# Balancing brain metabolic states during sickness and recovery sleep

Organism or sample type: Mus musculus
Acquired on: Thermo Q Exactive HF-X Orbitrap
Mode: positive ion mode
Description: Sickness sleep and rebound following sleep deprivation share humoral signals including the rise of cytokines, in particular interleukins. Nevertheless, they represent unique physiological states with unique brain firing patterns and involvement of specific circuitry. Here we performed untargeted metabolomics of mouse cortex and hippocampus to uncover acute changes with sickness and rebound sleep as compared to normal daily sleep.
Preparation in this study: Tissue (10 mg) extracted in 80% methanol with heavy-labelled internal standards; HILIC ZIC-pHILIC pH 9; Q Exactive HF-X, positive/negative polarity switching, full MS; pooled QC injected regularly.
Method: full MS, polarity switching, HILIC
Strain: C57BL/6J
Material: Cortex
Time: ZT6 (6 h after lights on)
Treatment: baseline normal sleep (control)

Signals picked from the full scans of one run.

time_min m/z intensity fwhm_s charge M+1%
19.96 904.8244 2.7e5 38 - -
20.02 124.0870 4.3e6 32 - -
20.02 85.0760 1.2e6 5 - -
20.02 98.0713 6.5e5 5 - -
20.02 112.0869 3.2e5 5 - -
20.02 140.0818 2.7e5 5 - -
20.10 128.1070 4.8e6 24 - -
20.31 98.0713 4.4e5 5 - -
20.31 140.0819 4.2e5 5 - -
20.46 85.0760 1.2e6 5 - -
20.46 110.0713 2.6e5 5 - -
20.48 152.1281 1.6e6 93 - -
20.50 135.1016 2.9e6 52 - -
20.56 125.0710 2.0e6 38 - -
20.60 124.0969 1.5e6 9 - -
20.61 217.1070 2.3e6 6 - -
20.61 194.0845 1.4e6 26 - -
20.61 85.0760 9.7e5 5 - -
20.61 98.0713 8.4e5 5 - -
20.61 112.0869 6.4e5 5 - -
20.61 110.0713 5.7e5 5 - -
20.61 97.0760 3.6e5 6 - -
20.61 122.0713 3.5e5 5 - -
20.71 85.0760 2.2e6 5 - -
20.71 110.0713 5.2e5 5 - -
20.81 85.0760 1.3e6 5 - -
20.90 114.0662 2.2e6 107 1 4
20.90 85.0760 1.9e6 5 - -
20.90 103.0866 5.4e5 11 - -
20.90 112.0869 4.5e5 5 - -
20.90 110.0713 4.3e5 5 - -
20.90 126.1025 3.2e5 9 - -
20.90 97.0761 2.7e5 5 - -
20.90 76.0393 2.4e5 5 - -
20.96 135.1015 3.2e6 31 - -
20.98 217.1070 2.3e6 46 - -
21.07 98.0713 1.4e6 5 - -
21.07 85.0760 1.1e6 5 - -
21.07 112.0869 9.5e5 5 - -
21.07 110.0713 8.8e5 5 - -
21.07 122.0713 5.9e5 5 - -
21.07 97.0760 4.9e5 5 - -
21.07 137.0822 2.6e5 5 - -
21.19 85.0760 7.4e5 5 - -
21.27 85.0760 4.0e6 5 - -
21.27 110.0713 8.1e5 5 - -
21.27 99.0553 7.3e5 5 - -
21.27 112.0869 6.4e5 5 - -
21.27 84.0556 6.1e5 5 - -
21.27 76.0393 4.2e5 10 - -
21.27 87.0553 3.4e5 5 - -
21.27 101.0346 2.9e5 5 - -
21.34 104.0706 2.2e6 52 - -
21.36 85.0760 1.7e6 3 - -
21.36 110.0713 4.4e5 5 - -
21.38 98.0713 7.9e5 6 - -
21.38 112.0869 5.5e5 5 - -
21.44 104.1070 5.0e5 18 - -
21.46 124.0969 1.6e6 6 - -
21.51 85.0760 1.5e6 5 - -
21.51 112.0869 1.2e6 5 - -
21.51 110.0713 8.6e5 5 - -
21.51 122.0713 5.4e5 5 - -
21.51 97.0760 5.0e5 5 - -
21.51 137.0822 3.7e5 8 - -
21.51 136.0869 3.1e5 5 - -
21.53 239.1389 4.9e6 11 - -
21.55 194.0845 1.6e6 26 - -
21.59 85.0760 2.4e6 5 - -
21.59 98.0713 1.2e6 5 - -
21.59 112.0869 8.8e5 5 - -
21.59 103.0866 7.2e5 13 - -
21.59 113.0709 6.9e5 24 - -
21.59 110.0713 6.5e5 5 - -
21.59 97.0760 5.2e5 5 - -
21.59 87.0553 3.0e5 10 - -
21.69 104.0706 2.5e6 16 - -
21.69 194.0845 1.6e6 5 - -
21.78 194.0845 1.7e6 6 - -
21.78 98.0713 9.2e5 8 - -
21.78 85.0760 6.5e5 5 - -
21.78 112.0869 6.2e5 5 - -
21.78 97.0760 3.4e5 7 - -
21.80 239.1389 5.1e6 25 - -
21.80 217.1070 2.4e6 54 - -
21.82 135.1015 3.3e6 74 - -
22.03 85.0760 4.9e5 5 - -
22.07 194.0845 2.0e6 13 - -
22.11 98.0713 1.3e6 6 - -
22.11 112.0869 8.5e5 5 - -
22.11 110.0713 5.6e5 7 - -
22.11 97.0760 4.0e5 6 - -
22.11 137.0822 2.5e5 6 - -
22.14 85.0760 1.2e6 6 - -
22.22 98.0713 1.1e6 5 - -
22.22 112.0869 8.2e5 5 - -
22.22 110.0713 8.1e5 5 - -
22.22 85.0760 7.1e5 5 - -
22.22 122.0713 5.5e5 5 - -
22.22 97.0760 4.5e5 5 - -
22.22 136.0869 3.1e5 6 - -
22.26 239.1389 5.0e6 9 - -
22.26 104.0706 2.8e6 45 - -
22.28 194.0846 2.1e6 17 - -
22.30 73.0760 3.6e5 8 - -
22.35 132.1019 1.4e6 29 - -
22.43 85.0760 1.5e6 5 - -
22.49 114.0662 1.8e6 124 - -
22.54 104.0706 3.0e6 7 - -
22.54 194.0846 2.2e6 8 - -
22.56 85.0760 1.0e6 5 - -
22.58 239.1389 5.0e6 30 - -
22.73 124.0969 1.7e6 9 - -
22.75 194.0845 2.4e6 11 - -
22.77 132.1019 1.3e6 15 - -
22.85 217.1070 2.6e6 97 - -
22.85 194.0845 2.4e6 8 - -
22.87 135.1015 3.4e6 34 - -
22.93 104.0705 3.0e6 10 - -
22.94 85.0760 3.9e5 11 - -
23.04 85.0760 1.8e6 5 - -
23.04 110.0713 4.2e5 7 - -
23.08 194.0845 2.9e6 9 - -
23.21 135.1015 3.4e6 153 - -
23.21 85.0760 3.3e6 5 - -
23.21 152.1281 1.8e6 323 - -
23.21 98.0713 1.4e6 5 - -
23.21 136.0216 1.2e6 193 - -
23.21 99.0553 1.0e6 5 - -
23.21 110.0713 7.4e5 6 - -
23.21 84.0556 6.6e5 5 - -
23.21 112.0869 6.3e5 6 - -
23.21 122.0712 3.9e5 7 - -
23.21 97.0760 3.7e5 5 - -
23.21 87.0553 2.9e5 5 - -
23.21 111.0804 2.8e5 133 - -
23.21 101.0345 2.7e5 6 - -
23.21 163.0978 2.5e5 8 - -
23.21 128.0818 2.5e5 7 - -
23.25 104.0705 3.5e6 21 - -
23.25 132.1019 1.4e6 18 - -
23.40 85.0760 4.0e5 5 - -
23.42 132.1019 1.4e6 35 - -
23.48 98.0713 2.4e6 5 - -
23.48 140.0819 1.1e6 5 - -
23.48 112.0869 1.1e6 5 - -
23.48 137.0822 8.9e5 6 - -
23.48 113.0709 8.8e5 7 - -
23.48 110.0713 8.6e5 5 - -
23.48 122.0712 8.1e5 5 - -
23.48 97.0760 6.5e5 5 - -
23.48 84.0556 6.4e5 5 - -
23.48 179.0927 6.3e5 8 - -
23.48 152.0818 5.1e5 5 - -
23.48 123.0665 4.9e5 11 - -
23.48 126.0661 4.9e5 5 - -
23.48 125.0821 4.7e5 6 - -
23.48 136.0869 4.6e5 7 - -
23.48 138.0662 4.6e5 6 - -
23.48 163.0978 4.3e5 6 - -
23.48 154.0974 3.8e5 8 - -
23.48 167.0927 3.6e5 7 - -
23.48 127.0866 3.0e5 5 - -
23.48 161.0818 3.0e5 5 - -
23.48 209.1033 2.8e5 5 - -
23.48 156.0768 2.6e5 7 - -
23.48 218.1032 2.6e5 9 - -
23.48 176.0927 2.6e5 6 - -
23.48 206.1033 2.6e5 8 - -
23.48 128.0819 2.5e5 9 - -
23.56 85.0760 1.3e6 5 - -
23.63 85.0760 7.7e5 6 - -
23.75 85.0760 2.5e6 5 - -
23.75 83.0603 1.8e6 41 - -
23.75 98.0712 1.7e6 5 - -
23.75 112.0869 1.1e6 5 - -
23.75 99.0553 8.0e5 5 - -
23.75 110.0712 7.7e5 5 - -
23.75 84.0556 7.6e5 5 - -
23.75 140.0818 7.5e5 5 - -
23.75 103.0865 5.6e5 9 - -
23.75 137.0822 5.3e5 5 - -
23.75 122.0713 5.2e5 5 - -
23.75 97.0760 4.8e5 5 - -
23.75 123.0665 4.7e5 7 - -
23.75 179.0927 4.3e5 6 - -
23.75 151.0979 4.2e5 9 - -
23.75 136.0869 3.5e5 5 - -
23.75 126.0661 3.1e5 5 - -
23.75 149.0822 2.6e5 6 - -
23.75 165.0771 2.6e5 8 - -
23.76 104.0705 4.2e6 37 - -
23.78 171.1128 4.5e6 155 - -
23.82 194.0845 3.3e6 49 - -
23.96 85.0760 9.8e5 5 - -
24.01 217.1069 2.6e6 38 - -
24.05 171.1127 4.5e6 7 - -
24.07 239.1388 4.8e6 11 - -
24.07 132.1018 1.4e6 22 - -
24.17 212.0902 2.7e5 41 - -
